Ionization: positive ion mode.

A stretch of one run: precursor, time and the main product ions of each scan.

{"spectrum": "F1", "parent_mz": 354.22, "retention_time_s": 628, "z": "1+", "x": [318.240, 354.216, 192.099, 178.120], "intensity": [1000, 312, 181, 43]}

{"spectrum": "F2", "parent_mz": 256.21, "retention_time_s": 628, "x": [214.159, 172.112, 186.127, 212.143], "intensity": [1000, 118, 78, 53]}

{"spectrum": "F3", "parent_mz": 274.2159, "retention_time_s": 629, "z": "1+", "x": [256.205, 254.190, 226.159, 212.143, 233.193, 227.166, 213.151], "intensity": [1000, 211, 111, 109, 47, 43, 41]}

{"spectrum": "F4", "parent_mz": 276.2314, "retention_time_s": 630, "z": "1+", "x": [258.221, 276.231, 235.169, 109.101, 95.085, 216.175, 123.117, 165.164, 81.070, 160.112], "intensity": [1000, 281, 232, 98, 65, 63, 54, 50, 44, 43]}

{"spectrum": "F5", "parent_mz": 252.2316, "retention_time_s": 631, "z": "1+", "x": [85.065, 127.112, 252.232, 126.128, 109.101], "intensity": [1000, 893, 577, 229, 126]}

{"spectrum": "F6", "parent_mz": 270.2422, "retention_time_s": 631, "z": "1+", "x": [127.112, 85.065, 252.232, 126.128, 109.101, 270.245, 110.104, 144.138, 168.175, 196.205, 83.086, 123.117, 124.120, 242.181, 192.183, 95.085, 138.136, 81.070, 164.152, 234.229, 106.065, 137.132, 142.122], "intensity": [1000, 970, 715, 327, 273, 173, 128, 118, 116, 110, 107, 97, 91, 90, 72, 69, 66, 64, 53, 48, 44, 44, 43]}

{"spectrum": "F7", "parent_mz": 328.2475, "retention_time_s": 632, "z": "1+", "x": [195.138, 255.159, 311.221, 109.101, 151.148, 139.075, 149.132], "intensity": [1000, 723, 112, 64, 51, 50, 43]}

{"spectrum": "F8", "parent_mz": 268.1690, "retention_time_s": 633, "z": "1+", "x": [212.143, 268.169, 240.174, 210.127, 184.112, 211.135, 109.101, 95.085], "intensity": [1000, 731, 329, 124, 65, 62, 53, 50]}

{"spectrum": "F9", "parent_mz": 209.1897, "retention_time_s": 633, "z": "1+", "x": [209.190, 125.096, 83.049, 111.080, 121.101, 139.111, 109.101, 107.085, 95.085, 97.065, 153.127, 93.070, 81.070, 135.116, 167.143, 191.179, 149.132, 83.086, 97.101, 123.117, 85.065, 99.080, 153.091, 150.066, 151.148, 79.054, 149.097, 191.107], "intensity": [1000, 109, 86, 42, 42, 41, 35, 32, 31, 29, 29, 25, 24, 22, 21, 20, 14, 13, 12, 12, 12, 11, 10, 9, 7, 7, 6, 6]}

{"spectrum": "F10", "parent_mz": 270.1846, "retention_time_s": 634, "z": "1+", "x": [242.190, 270.184, 214.159, 200.143, 172.112, 184.112], "intensity": [1000, 606, 227, 218, 71, 67]}

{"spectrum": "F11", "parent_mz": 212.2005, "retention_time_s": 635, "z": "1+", "x": [212.201, 126.128, 86.096, 84.081, 194.190, 109.101, 184.206, 156.138, 98.096, 192.174, 81.070], "intensity": [1000, 381, 226, 162, 90, 76, 49, 28, 20, 17, 16]}

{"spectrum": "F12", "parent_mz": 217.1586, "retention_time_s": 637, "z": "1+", "x": [217.158, 171.117, 199.148, 157.101, 133.101, 119.085, 170.109, 161.096, 184.124, 159.117, 173.132, 175.148, 143.085, 156.093, 175.111, 80.948], "intensity": [1000, 184, 149, 50, 31, 31, 30, 29, 26, 26, 25, 25, 20, 13, 11, 8]}
